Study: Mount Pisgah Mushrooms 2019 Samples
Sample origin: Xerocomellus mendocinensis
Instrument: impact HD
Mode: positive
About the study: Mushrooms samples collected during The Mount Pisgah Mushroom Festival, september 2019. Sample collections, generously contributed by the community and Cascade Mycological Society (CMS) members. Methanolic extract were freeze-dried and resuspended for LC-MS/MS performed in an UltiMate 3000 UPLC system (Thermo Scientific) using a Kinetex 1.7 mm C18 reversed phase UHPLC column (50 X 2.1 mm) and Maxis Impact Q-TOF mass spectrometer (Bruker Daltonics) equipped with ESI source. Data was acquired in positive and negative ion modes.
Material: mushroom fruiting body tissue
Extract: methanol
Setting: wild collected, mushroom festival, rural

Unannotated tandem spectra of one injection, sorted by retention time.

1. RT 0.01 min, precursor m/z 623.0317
289.9280 4
331.9455 8
351.9492 7
393.9633 20
413.9710 13
415.9653 11
455.9833 18
457.9810 5
475.9889 19
477.9845 35
540.0034 90
541.0051 10
558.0151 25
623.0320 100

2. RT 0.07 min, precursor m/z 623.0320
289.9290 5
331.9437 9
351.9484 7
393.9628 17
413.9700 11
415.9663 11
455.9811 15
457.9781 5
475.9883 14
477.9842 29
540.0036 81
541.0048 10
558.0138 26
623.0310 100

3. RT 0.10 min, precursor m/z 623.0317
269.9225 5
289.9290 4
331.9434 8
351.9506 7
393.9631 17
413.9718 13
415.9658 10
455.9802 13
475.9899 17
477.9849 31
540.0034 88
541.0081 10
558.0158 27
623.0316 100

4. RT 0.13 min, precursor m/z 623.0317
289.9273 4
331.9436 6
351.9500 5
393.9638 14
413.9702 11
415.9665 11
455.9818 15
457.9790 4
475.9898 18
477.9846 25
540.0035 79
541.0048 6
558.0146 23
623.0312 100

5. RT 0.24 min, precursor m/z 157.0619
72.0485 8
81.0140 6
82.0214 17
83.0293 46
93.0156 53
95.0304 11
104.9764 3
105.9752 4
110.0440 100
111.0412 4
122.9888 3
126.1004 5
127.9932 4

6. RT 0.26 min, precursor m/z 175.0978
70.0328 100
71.0170 4
71.0361 5
112.0588 4
114.0273 4
116.0431 12
130.0721 23
158.0699 8
175.0970 6

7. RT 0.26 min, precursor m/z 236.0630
87.0147 5
131.0464 5
144.0777 5
148.9873 62
162.0204 100
162.0900 3
163.0221 4
164.0196 5
177.0450 41
179.0427 3
236.0628 11

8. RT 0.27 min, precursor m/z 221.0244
81.0160 4
84.0505 6
86.0310 8
102.0260 16
104.0791 100
105.0827 4
118.0578 6
130.0603 7
135.0415 10
138.0302 6
146.0441 7
176.1071 12

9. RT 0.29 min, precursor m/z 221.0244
84.0502 52
102.0265 100
102.0644 7
104.0796 75
116.0444 9
118.0594 19
130.0605 52
135.0423 10
138.0296 20
144.0414 9
146.0441 8
164.0980 13
176.1076 71
177.1077 8

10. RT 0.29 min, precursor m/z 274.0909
70.0329 4
84.0128 3
84.0510 10
90.0252 12
95.0320 4
100.0468 6
137.0837 4
144.0772 6
175.0985 7
187.0161 100
188.0202 7
189.0149 5
215.1218 4
274.0911 16

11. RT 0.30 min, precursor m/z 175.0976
70.0325 100
71.0169 4
86.0295 3
98.0305 3
112.0591 5
114.0280 9
116.0439 12
130.0717 25
158.0688 7
175.0970 7

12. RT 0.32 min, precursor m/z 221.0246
84.0141 6
84.0504 46
85.0543 3
96.0160 8
102.0264 100
102.0622 3
103.0318 4
126.0290 8
130.0605 40
138.0302 38
144.0414 12
161.0382 7
162.0335 7
176.1070 59

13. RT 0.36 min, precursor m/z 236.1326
75.0123 2
86.0663 3
87.0139 3
96.9994 2
131.0445 2
144.0411 2
144.0782 3
161.0382 6
175.0542 1
190.0787 2
200.1087 11
218.1206 28
219.1242 3
236.1325 100

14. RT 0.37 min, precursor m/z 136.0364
77.0071 16
91.0245 20
91.9946 19
93.0411 6
94.0108 12
95.0201 10
103.0262 28
105.0161 15
109.0240 5
110.0068 11
119.0084 100
120.0108 7
121.0384 16
136.0371 51

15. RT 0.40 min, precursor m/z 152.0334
79.9926 3
107.0078 6
110.0075 29
128.0199 4
134.0205 3
135.0052 100
136.0085 7
152.0335 22

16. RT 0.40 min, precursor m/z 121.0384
65.0065 8
66.0142 4
77.0072 100
78.0109 14
91.0250 58
94.0108 17
95.0201 41
102.0180 9
103.0258 57
104.0291 5
105.0168 58
106.0207 7
119.0215 6
121.0390 9

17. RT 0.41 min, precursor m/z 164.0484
91.0243 16
103.0131 4
109.0375 6
117.0308 4
118.0382 11
119.0222 10
137.0350 33
146.0357 7
147.0199 14
147.0423 4
149.0235 71
150.0272 4
162.0326 5
164.0481 100

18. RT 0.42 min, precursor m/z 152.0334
82.0098 5
110.0081 26
123.0653 5
128.0194 5
134.0236 3
135.0051 100
136.0092 5
152.0331 18

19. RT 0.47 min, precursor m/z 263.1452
69.0372 19
70.0324 63
73.0328 7
85.0438 9
86.0297 100
88.0829 11
98.9445 7
114.0275 69
115.0317 9
116.0438 87
130.0606 21
131.0560 95
132.0418 36
149.0686 31

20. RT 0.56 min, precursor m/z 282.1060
120.0538 4
136.0364 14
137.0221 4
150.0539 100
151.0547 7
152.0331 15
162.0331 5
198.1042 3

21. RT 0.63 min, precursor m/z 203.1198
71.0531 5
84.0136 100
84.0508 4
85.0003 5
88.0090 19
102.0257 10
130.0244 63
144.0779 6
148.0633 4
157.1107 6
158.0924 7
159.0696 4
176.0965 6
186.0915 48

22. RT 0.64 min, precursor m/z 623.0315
289.9295 4
331.9427 9
351.9518 6
393.9608 15
413.9719 12
415.9659 11
455.9815 15
457.9789 6
475.9888 19
477.9857 28
540.0035 82
541.0063 7
558.0146 24
623.0316 100

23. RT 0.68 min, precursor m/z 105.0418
65.0073 4
77.0072 100
78.0101 15
79.0234 21
95.0193 40
96.0236 8
102.0181 6
103.0259 57
105.0429 26

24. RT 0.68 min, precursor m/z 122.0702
77.0069 53
78.0104 4
79.0230 36
80.0264 4
95.0200 25
103.0259 70
104.0295 8
105.0168 38
105.0419 100
106.0196 4
106.0456 11

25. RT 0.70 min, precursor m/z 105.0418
74.9911 5
77.0066 100
78.0105 10
79.0235 15
80.0250 6
95.0193 33
96.0241 6
103.0249 55
105.0409 12

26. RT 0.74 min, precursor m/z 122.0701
77.0070 56
78.0106 5
79.0229 39
80.0263 3
95.0201 23
103.0259 68
104.0295 9
105.0167 37
105.0418 100
106.0204 3
106.0453 14

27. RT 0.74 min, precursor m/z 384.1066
136.0369 14
162.0551 25
188.0370 14
192.0315 15
206.0480 13
234.0454 17
252.0570 100
253.0594 9

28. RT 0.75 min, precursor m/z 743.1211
105.0418 15
122.0701 14
622.0286 100
623.0318 14

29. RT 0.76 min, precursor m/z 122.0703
77.0071 50
78.0108 5
79.0229 38
80.0265 4
95.0199 26
103.0257 75
104.0296 9
105.0167 37
105.0418 100
106.0453 13

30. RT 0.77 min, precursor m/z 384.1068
136.0368 16
162.0548 24
188.0363 15
192.0323 14
206.0486 10
234.0464 15
252.0571 100
253.0612 10

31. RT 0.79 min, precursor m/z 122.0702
77.0071 51
78.0132 4
79.0232 39
95.0199 24
103.0258 69
104.0297 10
105.0166 34
105.0417 100
106.0188 4
106.0449 12

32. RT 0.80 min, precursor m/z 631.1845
213.0586 2
405.1455 3
427.1503 2
429.1540 2
449.1371 11
450.1384 4
467.1490 8
468.1503 2
569.1844 3
593.1913 2
613.1730 46
614.1777 13
615.1788 3
631.1842 100

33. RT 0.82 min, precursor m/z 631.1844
213.0571 3
317.0854 3
375.0970 3
405.1466 4
449.1355 15
450.1444 6
467.1497 8
509.1634 3
569.1804 3
593.1917 2
613.1730 54
614.1783 16
615.1808 4
631.1842 100

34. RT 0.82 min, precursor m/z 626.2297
213.0580 20
231.0846 7
277.0919 10
295.1074 7
394.9652 5
409.1400 10
427.1520 28
541.0063 9
591.1915 15
592.1955 5
613.1728 13
622.0278 5
623.0313 100
624.0336 24

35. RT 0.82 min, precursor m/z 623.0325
331.9441 9
351.9503 7
393.9614 16
413.9676 9
415.9657 12
427.1535 11
455.9811 16
475.9898 17
477.9857 30
540.0040 80
541.0046 11
558.0151 25
591.1898 6
623.0320 100

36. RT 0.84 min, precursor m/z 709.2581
115.0123 22
175.0537 11
189.0708 16
213.0578 100
214.0616 11
231.0850 17
249.0959 14
277.0932 40
295.1046 31
409.1420 21
427.1534 49
428.1566 12
445.1639 32
622.0287 14

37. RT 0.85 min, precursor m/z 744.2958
115.0119 13
213.0582 74
277.0924 28
295.1048 31
374.0972 12
409.1428 31
427.1527 76
428.1573 22
445.1639 100
446.1674 23
577.2115 41
578.2141 14
622.0281 58
731.2410 48

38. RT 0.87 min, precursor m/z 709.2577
115.0118 21
157.0265 11
189.0703 17
203.0876 11
213.0578 100
217.0688 11
231.0847 15
249.0963 11
277.0923 35
295.1052 30
409.1425 19
427.1518 45
445.1642 31
622.0287 62

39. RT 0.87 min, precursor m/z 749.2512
213.0620 1
231.0861 1
428.1567 1
449.1382 1
467.1486 1
599.1956 3
600.1969 1
617.2043 1
618.2128 1
731.2407 20
732.2436 7
733.2437 2
746.2430 1
749.2499 100

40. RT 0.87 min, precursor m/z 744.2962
105.0405 16
115.0128 14
122.0699 19
189.0711 13
213.0579 64
277.0937 14
295.1053 20
409.1456 18
427.1523 47
445.1640 65
446.1659 14
577.2125 19
622.0295 100
731.2385 41

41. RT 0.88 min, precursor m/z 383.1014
95.0310 24
113.0438 6
188.0499 5
252.0576 4
279.1572 3
281.1722 100
282.1761 16
340.2486 56
341.2515 13

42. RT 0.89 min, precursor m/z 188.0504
91.0245 19
115.0273 37
116.0321 7
117.0317 18
118.0385 100
119.0417 8
142.0407 23
143.0487 69
144.0559 26
146.0362 29
155.0373 5
170.0381 11

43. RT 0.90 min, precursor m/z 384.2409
95.0311 42
113.0442 6
146.0356 5
188.0509 11
281.1715 100
282.1758 13
297.1695 4
340.2485 39
341.2499 6

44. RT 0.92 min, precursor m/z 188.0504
91.0245 20
115.0271 37
116.0326 8
117.0315 16
118.0384 100
119.0420 6
142.0408 24
143.0488 72
144.0559 26
146.0363 30
155.0373 6
170.0382 10

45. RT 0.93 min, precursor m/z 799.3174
146.0367 9
188.0504 100
189.0539 12
205.0784 59
206.0813 9
277.0929 5
295.1051 6
409.1405 4
427.1533 9
577.2096 6
617.2048 10

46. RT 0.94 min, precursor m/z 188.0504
91.0243 19
115.0271 42
116.0326 10
117.0313 23
118.0382 100
119.0410 5
142.0404 26
143.0490 72
144.0557 27
146.0361 30
155.0369 5
170.0387 8

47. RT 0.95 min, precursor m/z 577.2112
115.0120 84
133.0400 62
147.0565 70
151.0514 73
159.0576 50
161.0728 54
175.0536 75
185.0753 54
189.0701 89
203.0869 56
231.0842 74
249.0982 50
259.0793 46
277.0929 100

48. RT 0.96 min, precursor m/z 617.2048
129.0770 5
351.9475 4
393.9621 9
413.9728 4
415.9649 5
455.9791 10
467.1491 8
475.9879 10
477.9856 11
485.1590 18
540.0034 39
558.0129 13
599.1982 5
617.2038 100

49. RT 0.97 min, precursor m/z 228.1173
70.0328 19
95.0312 5
136.0513 8
154.0630 11
196.0884 100
197.0913 7
228.1171 17

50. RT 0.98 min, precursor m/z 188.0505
84.0483 5
91.0247 24
115.0273 39
117.0408 11
118.0386 100
119.0400 7
142.0406 40
143.0485 70
144.0559 40
145.0575 10
146.0362 28
147.0423 6
155.0464 6

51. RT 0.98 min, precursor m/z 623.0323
289.9302 5
331.9436 8
351.9497 6
393.9625 14
395.9592 5
413.9681 10
415.9667 9
455.9828 16
475.9887 17
477.9833 30
540.0026 79
541.0078 10
558.0160 25
623.0310 100

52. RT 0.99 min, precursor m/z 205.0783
115.0270 31
117.0435 18
118.0381 100
130.0402 14
132.0547 34
142.0406 28
143.0486 40
144.0563 50
146.0356 70
159.0703 10
160.0530 21
161.0368 8
170.0398 12
188.0485 8

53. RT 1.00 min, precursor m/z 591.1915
115.0121 78
147.0570 70
151.0522 100
159.0579 69
161.0741 57
175.0539 66
185.0741 49
189.0708 82
203.0881 58
213.0652 57
217.0686 47
219.0468 46
231.0842 100
277.0943 70

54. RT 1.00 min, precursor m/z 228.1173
70.0323 20
116.0439 8
136.0507 8
154.0621 9
185.0539 3
196.0880 100
197.0915 10
228.1179 14

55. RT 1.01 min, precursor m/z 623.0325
231.0839 7
277.0926 11
331.9431 9
351.9495 6
393.9630 15
413.9687 11
415.9650 12
455.9828 15
475.9880 18
477.9845 31
540.0034 87
541.0079 7
558.0154 25
623.0312 100

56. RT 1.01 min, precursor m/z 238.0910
77.0070 5
79.0235 11
91.0250 4
103.0265 20
105.0418 100
106.0466 4
132.0563 14
137.0826 5
149.0859 6
150.0911 5
163.0995 4
177.1196 7
178.1256 15
192.0811 5

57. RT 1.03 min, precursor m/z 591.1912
115.0122 89
133.0394 84
147.0568 91
151.0521 79
159.0578 68
171.0591 48
175.0543 74
189.0706 100
203.0877 49
213.0687 62
219.0470 49
231.0844 92
249.0956 48
277.0933 82

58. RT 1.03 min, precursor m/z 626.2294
115.0116 22
133.0392 16
147.0561 12
151.0521 25
189.0707 25
231.0839 18
249.0959 13
277.0945 24
295.1043 15
409.1413 19
427.1517 33
467.1475 20
623.0316 100
624.0334 30

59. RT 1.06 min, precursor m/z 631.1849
187.0011 2
197.0635 3
231.0860 2
449.1354 6
450.1369 2
467.1481 22
468.1499 5
485.1574 7
486.1629 2
527.1688 2
573.1420 2
613.1747 5
614.1757 2
631.1849 100

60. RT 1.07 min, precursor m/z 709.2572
115.0121 30
147.0570 27
151.0524 21
175.0537 18
189.0701 20
211.0425 17
213.0589 27
217.0676 17
231.0835 22
249.0967 26
277.0934 39
295.1045 32
427.1513 19
622.0293 100

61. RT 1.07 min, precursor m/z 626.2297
115.0113 12
133.0396 9
147.0557 8
151.0513 13
189.0699 8
231.0859 14
277.0929 15
295.1024 8
409.1416 11
427.1509 18
467.1461 11
541.0092 10
623.0307 100
624.0316 26

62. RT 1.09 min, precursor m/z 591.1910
115.0114 61
133.0392 63
147.0566 100
151.0509 84
159.0575 61
161.0736 64
175.0532 68
189.0708 83
203.0866 48
213.0636 48
217.0676 58
219.0466 55
231.0831 92
277.0929 84

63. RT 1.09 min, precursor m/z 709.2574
115.0120 64
147.0559 39
189.0703 53
193.0670 31
203.0867 32
211.0424 33
213.0607 36
217.0668 35
231.0839 43
249.0972 44
277.0936 85
295.1034 66
427.1523 49
622.0284 100

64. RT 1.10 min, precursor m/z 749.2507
115.0127 1
144.0568 1
189.0736 1
295.1017 1
305.0690 1
383.1025 1
445.1656 1
485.1557 1
617.2016 4
618.2104 1
631.1876 1
633.1649 1
731.2418 1
749.2501 100

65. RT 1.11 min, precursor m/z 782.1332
144.0567 100
145.0597 12
161.0847 18
622.0278 18

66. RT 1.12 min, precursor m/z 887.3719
144.0569 100
145.0599 11
161.0854 44
162.0883 5
295.1040 3
427.1516 4
445.1630 9
749.2515 4

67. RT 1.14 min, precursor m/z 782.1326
144.0566 100
145.0600 11
161.0848 19
622.0280 19

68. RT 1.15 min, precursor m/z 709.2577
115.0118 22
151.0530 12
175.0533 19
189.0712 10
193.0668 10
203.0851 10
213.0586 15
219.0478 11
231.0835 16
249.0977 11
277.0925 35
295.1042 16
445.1657 11
622.0281 100

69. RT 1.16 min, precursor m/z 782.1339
144.0566 100
145.0601 14
161.0847 19
622.0282 18

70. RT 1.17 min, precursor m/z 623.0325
289.9305 5
290.9126 5
331.9433 8
351.9507 5
393.9631 18
413.9686 10
415.9639 12
455.9815 16
475.9899 17
477.9864 31
540.0038 85
541.0073 10
558.0138 25
623.0311 100

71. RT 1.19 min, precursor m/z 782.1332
144.0568 100
145.0597 12
161.0847 17
622.0273 19

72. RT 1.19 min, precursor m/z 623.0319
289.9305 5
331.9421 9
351.9501 6
393.9622 17
413.9688 12
415.9669 11
455.9812 16
457.9789 5
475.9882 18
477.9841 34
540.0032 87
541.0107 9
558.0143 25
623.0319 100

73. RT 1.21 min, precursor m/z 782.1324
144.0567 100
145.0597 13
161.0849 17
622.0289 16

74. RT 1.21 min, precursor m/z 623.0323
289.9307 5
331.9447 9
351.9483 7
393.9637 18
413.9697 9
415.9651 11
455.9816 12
457.9794 5
475.9901 17
477.9846 29
540.0037 81
541.0048 8
558.0142 25
623.0317 100

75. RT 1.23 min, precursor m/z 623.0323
289.9303 6
331.9428 10
351.9509 6
393.9628 20
413.9708 13
415.9660 14
455.9826 15
457.9763 5
475.9897 19
477.9852 33
540.0034 87
541.0075 8
558.0145 27
623.0320 100

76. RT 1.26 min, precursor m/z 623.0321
289.9294 6
331.9424 9
351.9503 7
393.9635 17
413.9714 10
415.9665 13
455.9835 14
457.9764 5
475.9888 16
477.9843 32
540.0040 87
541.0035 8
558.0142 25
623.0324 100

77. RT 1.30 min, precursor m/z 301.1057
130.9764 3
144.0576 8
162.0293 3
215.1021 4
233.9778 3
255.0970 14
256.1045 3
301.1055 100

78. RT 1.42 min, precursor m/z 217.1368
83.0278 3
84.0140 100
84.9973 6
88.0799 7
94.9835 5
102.0277 7
130.0246 63
131.0284 5
131.0636 4
171.1259 5
200.1089 41

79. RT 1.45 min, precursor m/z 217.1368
71.0526 4
84.0137 100
84.9987 10
85.0180 8
88.0819 9
102.0268 8
130.0246 51
131.0279 4
171.1283 10
200.1083 40

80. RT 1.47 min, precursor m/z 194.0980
70.0295 5
103.0257 18
105.0193 11
105.0416 100
106.0447 10
107.0232 12
108.0176 8
135.0184 15
148.0524 6

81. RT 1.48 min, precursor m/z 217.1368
71.0532 5
84.0138 100
84.9984 11
85.0173 5
88.0831 9
102.0266 8
105.0420 4
130.0244 62
171.1285 7
200.1084 58
201.1092 3

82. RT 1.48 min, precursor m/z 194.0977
79.0241 12
84.9957 5
103.0254 34
105.0163 5
105.0419 100
106.0436 12
107.0231 8
135.0195 8
165.1132 5

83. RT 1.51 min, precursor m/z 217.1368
71.0536 3
84.0137 100
85.0013 6
85.0156 5
88.0821 17
102.0283 7
105.0417 5
115.0256 3
117.0379 3
130.0250 60
131.0282 4
171.0702 4
171.1260 6
200.1079 58

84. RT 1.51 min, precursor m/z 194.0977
77.0101 4
79.0223 13
95.0198 4
103.0266 16
105.0417 100
106.0431 5
107.0232 5
135.0177 8

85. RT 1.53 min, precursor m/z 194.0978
77.0074 12
79.0225 20
95.0191 5
103.0268 19
105.0421 100
106.0471 10
107.0208 9
135.0208 7

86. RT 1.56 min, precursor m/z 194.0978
77.0058 4
79.0219 7
103.0262 18
105.0157 8
105.0420 100
106.0445 15
135.0204 7

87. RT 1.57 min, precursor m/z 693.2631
115.0111 11
197.0618 8
219.0824 5
233.0990 4
261.0955 7
279.1125 4
411.1557 12
429.1682 5
540.0073 5
622.0285 100
623.0285 11

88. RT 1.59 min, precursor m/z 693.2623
139.0139 4
159.0558 4
175.0510 3
191.0881 5
219.0833 9
233.0998 5
261.0970 10
279.1069 6
411.1572 14
429.1637 9
430.1700 4
540.0002 4
622.0284 100
623.0316 8

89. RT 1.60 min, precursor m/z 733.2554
601.2026 5
644.0058 13
733.2538 100

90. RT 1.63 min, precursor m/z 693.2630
115.0102 5
161.0384 3
197.0612 7
205.0996 4
219.0832 3
233.0994 5
261.0979 13
279.1062 5
411.1572 9
429.1635 5
540.0087 4
558.0162 4
622.0270 100
623.0356 12

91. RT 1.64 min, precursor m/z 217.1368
84.0138 100
84.9991 5
88.0821 16
102.0272 11
117.0433 4
130.0246 48
131.0281 6
143.0476 8
144.0563 40
155.0386 4
171.1278 7
172.1122 5
200.1083 76
201.1143 5
